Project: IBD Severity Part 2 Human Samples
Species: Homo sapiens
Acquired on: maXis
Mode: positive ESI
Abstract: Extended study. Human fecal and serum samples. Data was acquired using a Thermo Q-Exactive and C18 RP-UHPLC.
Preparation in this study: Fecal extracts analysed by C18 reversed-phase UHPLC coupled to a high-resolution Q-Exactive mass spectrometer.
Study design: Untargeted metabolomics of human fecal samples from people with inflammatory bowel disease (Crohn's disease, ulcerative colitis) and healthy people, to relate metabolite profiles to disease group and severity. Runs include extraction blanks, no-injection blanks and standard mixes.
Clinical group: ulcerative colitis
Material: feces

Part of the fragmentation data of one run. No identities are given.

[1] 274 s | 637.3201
|#|Ion m/z|INTENSITY|
|:-:|:-:|:-:|
|1|124.073|7|
|2|162.092|3|
|3|166.084|6|
|4|168.064|6|
|5|180.101|100|
|6|181.105|12|
|7|209.125|3|
|8|257.127|4|
|9|287.140|3|
|10|291.172|4|
|11|301.153|9|
|12|303.170|45|
|13|304.173|11|
|14|305.115|5|
|15|307.165|6|
|16|329.150|6|
|17|333.147|4|
|18|343.166|21|
|19|344.171|6|
|20|347.159|48|
|21|348.164|5|
|22|398.205|7|
|23|468.249|9|
|24|498.221|4|
|25|512.236|4|
|26|513.247|4|
|27|516.230|6|
|28|605.277|4|

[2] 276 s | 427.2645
|#|Ion m/z|INTENSITY|
|:-:|:-:|:-:|
|1|79.051|7|
|2|93.070|8|
|3|105.069|8|
|4|107.084|6|
|5|120.083|8|
|6|124.078|6|
|7|131.086|6|
|8|133.102|9|
|9|136.076|6|
|10|147.114|9|
|11|166.085|9|
|12|180.100|11|
|13|183.118|9|
|14|189.088|6|
|15|189.122|7|
|16|213.135|10|
|17|236.159|8|
|18|239.180|7|
|19|241.164|7|
|20|243.149|6|
|21|255.203|7|
|22|257.124|12|
|23|284.077|6|
|24|287.152|7|
|25|302.208|8|
|26|354.171|7|
|27|355.264|7|
|28|427.269|100|

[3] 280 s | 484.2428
|#|Ion m/z|INTENSITY|
|:-:|:-:|:-:|
|1|109.066|2|
|2|123.079|2|
|3|124.075|3|
|4|130.088|2|
|5|151.109|2|
|6|155.033|2|
|7|159.117|2|
|8|161.094|2|
|9|171.116|2|
|10|180.100|5|
|11|231.062|2|
|12|241.134|3|
|13|263.075|2|
|14|271.115|3|
|15|283.110|2|
|16|283.140|2|
|17|285.128|6|
|18|300.147|2|
|19|301.155|2|
|20|345.147|20|
|21|346.149|6|
|22|359.159|100|
|23|360.164|29|
|24|361.181|2|
|25|385.121|2|
|26|411.216|2|
|27|437.224|2|
|28|481.270|2|

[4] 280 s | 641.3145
|#|Ion m/z|INTENSITY|
|:-:|:-:|:-:|
|1|124.074|23|
|2|162.088|8|
|3|166.083|11|
|4|179.113|9|
|5|180.102|100|
|6|181.101|15|
|7|206.081|17|
|8|207.090|8|
|9|208.098|12|
|10|293.147|19|
|11|301.153|24|
|12|303.170|84|
|13|308.112|68|
|14|309.111|22|
|15|319.128|9|
|16|355.260|10|
|17|380.196|9|
|18|393.162|15|
|19|398.208|53|
|20|399.214|10|
|21|412.191|12|
|22|429.163|10|
|23|431.197|8|
|24|456.209|8|
|25|459.193|8|
|26|498.221|12|
|27|514.223|12|
|28|516.235|17|

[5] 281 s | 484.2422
|#|Ion m/z|INTENSITY|
|:-:|:-:|:-:|
|1|81.069|4|
|2|151.111|5|
|3|166.090|7|
|4|180.100|8|
|5|201.117|4|
|6|203.112|5|
|7|226.168|4|
|8|240.123|4|
|9|255.219|5|
|10|284.126|4|
|11|285.121|6|
|12|300.136|5|
|13|301.157|6|
|14|311.156|4|
|15|339.090|4|
|16|343.167|4|
|17|345.141|29|
|18|346.150|4|
|19|359.160|100|
|20|360.162|47|
|21|361.153|4|
|22|432.285|4|
|23|447.241|7|
|24|465.273|5|
|25|481.229|5|
|26|484.237|4|

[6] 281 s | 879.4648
|#|Ion m/z|INTENSITY|
|:-:|:-:|:-:|
|1|261.110|5|
|2|277.125|19|
|3|289.129|30|
|4|301.153|10|
|5|303.167|28|
|6|373.272|7|
|7|453.231|12|
|8|454.209|22|
|9|467.203|6|
|10|468.218|14|
|11|473.247|9|
|12|507.249|6|
|13|537.193|6|
|14|579.289|35|
|15|580.294|14|
|16|581.294|8|
|17|587.296|5|
|18|588.293|7|
|19|589.295|20|
|20|591.290|81|
|21|592.297|17|
|22|629.292|5|
|23|631.315|25|
|24|632.314|11|
|25|755.374|6|
|26|756.365|10|
|27|877.446|17|
|28|879.467|100|

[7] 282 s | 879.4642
|#|Ion m/z|INTENSITY|
|:-:|:-:|:-:|
|1|80.945|5|
|2|277.126|15|
|3|289.129|9|
|4|303.169|19|
|5|464.213|10|
|6|466.233|5|
|7|467.210|5|
|8|468.212|5|
|9|469.215|5|
|10|577.309|6|
|11|579.296|18|
|12|580.293|13|
|13|585.269|6|
|14|587.281|15|
|15|588.286|7|
|16|589.299|17|
|17|590.304|9|
|18|591.296|38|
|19|592.292|17|
|20|629.311|5|
|21|631.315|41|
|22|632.318|18|
|23|633.324|5|
|24|754.387|5|
|25|755.386|7|
|26|756.391|11|
|27|877.439|9|
|28|879.462|100|

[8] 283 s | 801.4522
|#|Ion m/z|INTENSITY|
|:-:|:-:|:-:|
|1|148.108|8|
|2|165.138|7|
|3|166.084|3|
|4|180.102|14|
|5|192.100|3|
|6|209.126|18|
|7|210.129|3|
|8|273.145|2|
|9|291.169|9|
|10|301.160|3|
|11|303.170|88|
|12|304.174|17|
|13|317.182|3|
|14|353.235|2|
|15|374.207|18|
|16|375.207|4|
|17|386.206|4|
|18|387.210|14|
|19|499.291|22|
|20|500.291|10|
|21|511.290|100|
|22|512.294|35|
|23|513.290|5|
|24|593.327|2|
|25|676.378|10|
|26|677.377|5|
|27|678.374|3|
|28|801.461|3|

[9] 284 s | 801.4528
|#|Ion m/z|INTENSITY|
|:-:|:-:|:-:|
|1|124.074|2|
|2|148.112|7|
|3|165.137|1|
|4|180.100|17|
|5|181.106|1|
|6|192.098|1|
|7|209.130|11|
|8|291.169|8|
|9|303.169|89|
|10|304.174|14|
|11|305.177|1|
|12|374.206|14|
|13|375.209|4|
|14|387.216|13|
|15|388.216|4|
|16|468.213|1|
|17|468.247|2|
|18|469.223|1|
|19|499.290|27|
|20|500.296|8|
|21|511.291|100|
|22|512.294|31|
|23|513.294|5|
|24|591.130|1|
|25|592.216|1|
|26|676.372|13|
|27|677.378|4|
|28|678.362|1|

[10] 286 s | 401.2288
|#|Ion m/z|INTENSITY|
|:-:|:-:|:-:|
|1|121.087|2|
|2|124.075|3|
|3|126.089|1|
|4|148.074|1|
|5|148.111|5|
|6|166.084|17|
|7|167.088|3|
|8|180.100|26|
|9|181.104|5|
|10|254.152|4|
|11|276.145|10|
|12|291.169|2|
|13|303.169|7|
|14|304.176|3|
|15|329.185|2|
|16|343.197|1|
|17|374.207|5|
|18|375.209|1|
|19|387.215|16|
|20|388.221|2|
|21|398.341|100|
|22|399.345|67|

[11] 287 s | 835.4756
|#|Ion m/z|INTENSITY|
|:-:|:-:|:-:|
|1|180.102|9|
|2|297.158|10|
|3|301.159|5|
|4|303.167|19|
|5|304.168|5|
|6|310.155|4|
|7|317.180|6|
|8|355.255|6|
|9|395.178|5|
|10|397.235|5|
|11|398.343|27|
|12|399.172|5|
|13|399.348|11|
|14|420.223|7|
|15|421.225|8|
|16|517.264|5|
|17|519.297|9|
|18|543.298|17|
|19|544.306|6|
|20|545.313|37|
|21|546.315|12|
|22|587.326|36|
|23|588.334|9|
|24|589.325|9|
|25|710.393|9|
|26|711.401|11|
|27|833.462|18|
|28|835.475|100|

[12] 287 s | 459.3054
|#|Ion m/z|INTENSITY|
|:-:|:-:|:-:|
|1|91.053|9|
|2|121.098|6|
|3|135.080|4|
|4|139.072|4|
|5|159.082|7|
|6|166.083|4|
|7|173.095|5|
|8|180.102|5|
|9|197.133|4|
|10|207.115|7|
|11|209.135|4|
|12|210.122|4|
|13|215.180|4|
|14|221.149|5|
|15|277.137|4|
|16|284.115|4|
|17|287.146|5|
|18|299.069|4|
|19|299.238|4|
|20|301.155|6|
|21|303.168|5|
|22|456.271|4|
|23|457.201|7|
|24|457.291|7|
|25|459.306|100|

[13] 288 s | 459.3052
|#|Ion m/z|INTENSITY|
|:-:|:-:|:-:|
|1|93.070|5|
|2|124.078|10|
|3|147.114|5|
|4|157.097|5|
|5|159.117|4|
|6|166.084|6|
|7|166.160|4|
|8|167.085|4|
|9|173.098|5|
|10|173.131|5|
|11|180.104|6|
|12|181.105|4|
|13|201.166|5|
|14|209.129|6|
|15|213.127|6|
|16|227.147|5|
|17|243.154|5|
|18|253.160|6|
|19|259.097|5|
|20|271.137|5|
|21|281.230|4|
|22|285.125|5|
|23|312.158|4|
|24|328.155|4|
|25|357.191|4|
|26|440.218|4|
|27|457.298|5|
|28|459.307|100|

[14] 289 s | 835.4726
|#|Ion m/z|INTENSITY|
|:-:|:-:|:-:|
|1|180.099|6|
|2|255.144|6|
|3|303.168|38|
|4|317.181|5|
|5|325.151|6|
|6|394.210|6|
|7|397.253|6|
|8|398.344|13|
|9|401.280|17|
|10|418.210|7|
|11|419.221|8|
|12|420.232|17|
|13|421.226|8|
|14|422.241|8|
|15|517.274|6|
|16|519.300|11|
|17|543.297|45|
|18|544.297|22|
|19|545.310|60|
|20|546.311|18|
|21|557.294|6|
|22|587.321|72|
|23|588.325|20|
|24|708.374|8|
|25|710.392|18|
|26|711.408|10|
|27|833.462|48|
|28|835.474|100|

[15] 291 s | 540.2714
|#|Ion m/z|INTENSITY|
|:-:|:-:|:-:|
|1|81.068|13|
|2|95.084|7|
|3|133.100|6|
|4|162.111|100|
|5|166.081|7|
|6|180.097|7|
|7|199.146|6|
|8|211.144|6|
|9|288.143|10|
|10|289.155|10|
|11|347.179|7|
|12|351.200|6|
|13|355.265|7|
|14|399.127|7|
|15|402.178|8|
|16|415.219|8|
|17|416.237|6|
|18|419.219|17|
|19|437.063|8|
|20|437.168|7|
|21|438.221|6|
|22|461.221|6|
|23|520.185|7|
|24|521.293|7|
|25|528.196|6|
|26|537.344|6|
|27|538.249|7|
|28|538.318|8|

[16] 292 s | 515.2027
|#|Ion m/z|INTENSITY|
|:-:|:-:|:-:|
|1|89.057|4|
|2|133.088|7|
|3|142.937|100|
|4|144.931|4|
|5|148.119|4|
|6|160.950|4|
|7|162.111|44|
|8|163.112|9|
|9|183.118|3|
|10|188.067|4|
|11|219.146|3|
|12|233.092|4|
|13|249.114|4|
|14|250.159|4|
|15|254.192|3|
|16|269.097|4|
|17|313.167|4|
|18|353.224|3|
|19|355.173|3|
|20|357.160|4|
|21|441.145|3|
|22|457.198|7|
|23|475.213|3|
|24|499.300|3|
|25|500.332|4|
|26|501.225|3|
|27|513.277|8|
|28|515.201|5|

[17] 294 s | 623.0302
|#|Ion m/z|INTENSITY|
|:-:|:-:|:-:|
|1|180.102|4|
|2|192.100|7|
|3|208.096|17|
|4|210.111|8|
|5|331.951|7|
|6|333.180|17|
|7|334.182|4|
|8|351.961|4|
|9|393.970|14|
|10|413.978|6|
|11|415.971|4|
|12|455.986|10|
|13|457.978|3|
|14|468.209|7|
|15|475.992|15|
|16|477.987|26|
|17|498.223|4|
|18|540.005|75|
|19|541.007|8|
|20|558.016|16|
|21|559.031|5|
|22|623.032|100|

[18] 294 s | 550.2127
|#|Ion m/z|INTENSITY|
|:-:|:-:|:-:|
|1|73.026|11|
|2|89.058|24|
|3|133.083|11|
|4|161.134|17|
|5|166.085|10|
|6|172.937|10|
|7|287.142|11|
|8|357.284|12|
|9|393.211|26|
|10|394.216|13|
|11|395.224|62|
|12|396.235|11|
|13|411.222|21|
|14|413.235|91|
|15|414.238|26|
|16|429.228|11|
|17|430.227|11|
|18|431.247|50|
|19|432.256|11|
|20|449.255|22|
|21|491.175|18|
|22|493.191|83|
|23|494.196|13|
|24|511.203|100|
|25|512.207|28|
|26|529.212|65|
|27|530.211|12|
|28|547.220|18|

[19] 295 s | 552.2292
|#|Ion m/z|INTENSITY|
|:-:|:-:|:-:|
|1|89.057|15|
|2|102.066|6|
|3|124.078|8|
|4|133.084|13|
|5|161.134|6|
|6|184.072|8|
|7|301.152|6|
|8|357.273|11|
|9|394.209|6|
|10|395.226|50|
|11|396.228|19|
|12|411.218|12|
|13|413.234|97|
|14|414.237|26|
|15|415.241|9|
|16|431.246|61|
|17|432.248|13|
|18|449.255|18|
|19|450.259|11|
|20|493.191|87|
|21|494.198|17|
|22|511.203|100|
|23|512.209|29|
|24|513.202|6|
|25|529.212|72|
|26|530.224|10|
|27|531.215|8|
|28|547.228|11|

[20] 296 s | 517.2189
|#|Ion m/z|INTENSITY|
|:-:|:-:|:-:|
|1|109.100|2|
|2|121.099|3|
|3|124.075|2|
|4|126.094|2|
|5|133.094|2|
|6|142.937|100|
|7|143.934|2|
|8|144.931|2|
|9|158.098|2|
|10|161.131|2|
|11|187.146|3|
|12|207.050|2|
|13|269.107|2|
|14|299.139|2|
|15|379.269|3|
|16|419.247|2|
|17|430.235|2|
|18|437.262|2|
|19|447.294|9|
|20|459.223|3|
|21|460.212|3|
|22|473.341|3|
|23|497.243|2|
|24|497.280|3|
|25|515.219|2|
|26|515.295|9|
|27|515.362|2|
|28|517.216|13|

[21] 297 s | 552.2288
|#|Ion m/z|INTENSITY|
|:-:|:-:|:-:|
|1|124.072|10|
|2|180.099|8|
|3|215.180|11|
|4|289.151|7|
|5|357.279|7|
|6|393.203|7|
|7|395.225|80|
|8|396.228|15|
|9|413.234|100|
|10|414.243|21|
|11|429.129|7|
|12|429.225|11|
|13|430.235|9|
|14|431.246|42|
|15|432.249|17|
|16|449.262|30|
|17|450.262|14|
|18|475.342|9|
|19|493.193|58|
|20|494.190|24|
|21|495.202|7|
|22|511.203|90|
|23|512.204|28|
|24|513.201|7|
|25|529.213|71|
|26|530.213|19|
|27|547.224|13|
|28|549.306|7|

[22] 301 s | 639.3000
|#|Ion m/z|INTENSITY|
|:-:|:-:|:-:|
|1|89.059|17|
|2|102.065|9|
|3|131.067|7|
|4|177.114|7|
|5|180.101|9|
|6|182.080|6|
|7|191.118|6|
|8|232.128|7|
|9|237.108|6|
|10|288.137|6|
|11|289.148|7|
|12|301.152|100|
|13|302.156|12|
|14|303.167|14|
|15|329.150|11|
|16|351.180|5|
|17|357.175|6|
|18|413.178|10|
|19|429.162|8|
|20|431.176|32|
|21|432.187|6|
|22|451.219|8|
|23|465.237|6|
|24|469.161|6|
|25|500.260|7|
|26|507.275|6|
|27|579.295|6|
|28|621.302|7|

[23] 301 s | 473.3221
|#|Ion m/z|INTENSITY|
|:-:|:-:|:-:|
|1|119.051|4|
|2|119.084|8|
|3|124.074|5|
|4|135.077|4|
|5|135.114|4|
|6|142.936|12|
|7|149.136|4|
|8|166.085|9|
|9|175.109|5|
|10|180.096|4|
|11|201.127|6|
|12|202.139|4|
|13|213.163|5|
|14|217.123|5|
|15|221.128|4|
|16|239.173|4|
|17|273.115|5|
|18|293.126|5|
|19|337.182|4|
|20|393.111|4|
|21|395.227|4|
|22|399.238|5|
|23|411.185|4|
|24|447.242|4|
|25|453.318|4|
|26|459.252|5|
|27|471.299|10|
|28|473.324|100|

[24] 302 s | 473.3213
|#|Ion m/z|INTENSITY|
|:-:|:-:|:-:|
|1|93.069|6|
|2|105.066|4|
|3|119.082|4|
|4|121.101|7|
|5|124.079|3|
|6|130.084|4|
|7|142.934|11|
|8|147.116|4|
|9|149.132|4|
|10|172.943|4|
|11|177.127|3|
|12|180.100|6|
|13|184.074|3|
|14|187.142|3|
|15|189.167|6|
|16|192.114|3|
|17|229.125|4|
|18|255.212|3|
|19|273.222|9|
|20|322.224|3|
|21|329.123|3|
|22|345.213|3|
|23|414.335|6|
|24|454.287|3|
|25|456.230|3|
|26|471.233|4|
|27|471.306|4|
|28|473.324|100|

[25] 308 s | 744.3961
|#|Ion m/z|INTENSITY|
|:-:|:-:|:-:|
|1|177.953|5|
|2|180.100|78|
|3|181.102|8|
|4|303.170|100|
|5|304.177|12|
|6|306.172|5|
|7|317.145|6|
|8|317.172|5|
|9|328.166|13|
|10|329.148|63|
|11|330.157|35|
|12|331.156|5|
|13|335.156|6|
|14|446.080|6|
|15|453.244|10|
|16|454.234|99|
|17|455.110|5|
|18|455.234|35|
|19|456.243|11|
|20|458.312|5|
|21|461.165|5|
|22|600.293|5|
|23|619.313|29|
|24|620.318|16|
|25|622.029|5|

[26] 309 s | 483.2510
|#|Ion m/z|INTENSITY|
|:-:|:-:|:-:|
|1|85.024|5|
|2|95.047|5|
|3|95.085|5|
|4|103.036|8|
|5|119.082|5|
|6|133.065|4|
|7|137.132|4|
|8|147.116|6|
|9|156.075|5|
|10|162.110|100|
|11|169.144|4|
|12|171.116|4|
|13|193.123|5|
|14|221.193|4|
|15|293.217|6|
|16|299.196|4|
|17|301.157|5|
|18|322.145|8|
|19|327.087|5|
|20|327.194|4|
|21|357.181|9|
|22|375.272|4|
|23|424.182|14|
|24|425.187|9|
|25|429.318|5|
|26|445.230|4|
|27|465.279|5|
|28|481.247|4|

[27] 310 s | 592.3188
|#|Ion m/z|INTENSITY|
|:-:|:-:|:-:|
|1|180.100|14|
|2|277.179|2|
|3|289.125|2|
|4|299.141|3|
|5|300.147|10|
|6|301.150|11|
|7|302.144|2|
|8|303.167|5|
|9|312.078|2|
|10|343.055|2|
|11|343.164|100|
|12|344.166|28|
|13|345.178|4|
|14|395.222|2|
|15|413.249|3|
|16|428.231|3|
|17|431.245|2|
|18|447.241|2|
|19|464.222|4|
|20|465.220|4|
|21|466.237|6|
|22|467.243|8|
|23|493.201|4|
|24|509.198|2|
|25|511.198|5|
|26|571.217|3|
|27|589.303|7|
|28|592.325|6|

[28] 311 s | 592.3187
|#|Ion m/z|INTENSITY|
|:-:|:-:|:-:|
|1|166.089|6|
|2|180.102|5|
|3|255.145|4|
|4|299.140|8|
|5|300.143|3|
|6|301.150|9|
|7|303.169|6|
|8|305.186|4|
|9|343.164|100|
|10|344.172|25|
|11|345.174|5|
|12|346.188|6|
|13|408.190|3|
|14|421.247|3|
|15|449.222|3|
|16|450.187|3|
|17|464.211|5|
|18|465.224|5|
|19|466.233|13|
|20|467.243|5|
|21|468.245|6|
|22|489.304|4|
|23|553.300|3|
|24|589.306|7|
|25|589.361|7|
|26|590.303|4|
|27|590.382|4|
|28|592.318|9|

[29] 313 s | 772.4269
|#|Ion m/z|INTENSITY|
|:-:|:-:|:-:|
|1|124.077|3|
|2|140.065|3|
|3|147.116|2|
|4|180.101|57|
|5|181.104|5|
|6|289.155|2|
|7|303.170|97|
|8|304.171|20|
|9|305.172|4|
|10|345.177|3|
|11|357.123|2|
|12|357.179|100|
|13|358.184|33|
|14|359.186|6|
|15|361.196|2|
|16|482.265|89|
|17|483.267|26|
|18|484.266|6|
|19|502.168|2|
|20|544.336|3|
|21|631.337|2|
|22|645.242|2|
|23|647.347|24|
|24|648.346|9|
|25|649.349|4|
|26|711.355|2|

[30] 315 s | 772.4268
|#|Ion m/z|INTENSITY|
|:-:|:-:|:-:|
|1|124.073|3|
|2|134.094|1|
|3|138.092|1|
|4|180.100|71|
|5|181.103|9|
|6|182.102|2|
|7|303.169|87|
|8|304.172|16|
|9|305.173|2|
|10|345.180|7|
|11|346.185|2|
|12|357.180|100|
|13|358.185|36|
|14|359.190|4|
|15|468.251|2|
|16|482.265|73|
|17|483.269|24|
|18|484.269|4|
|19|538.239|1|
|20|647.342|18|
|21|648.344|10|
|22|649.349|3|
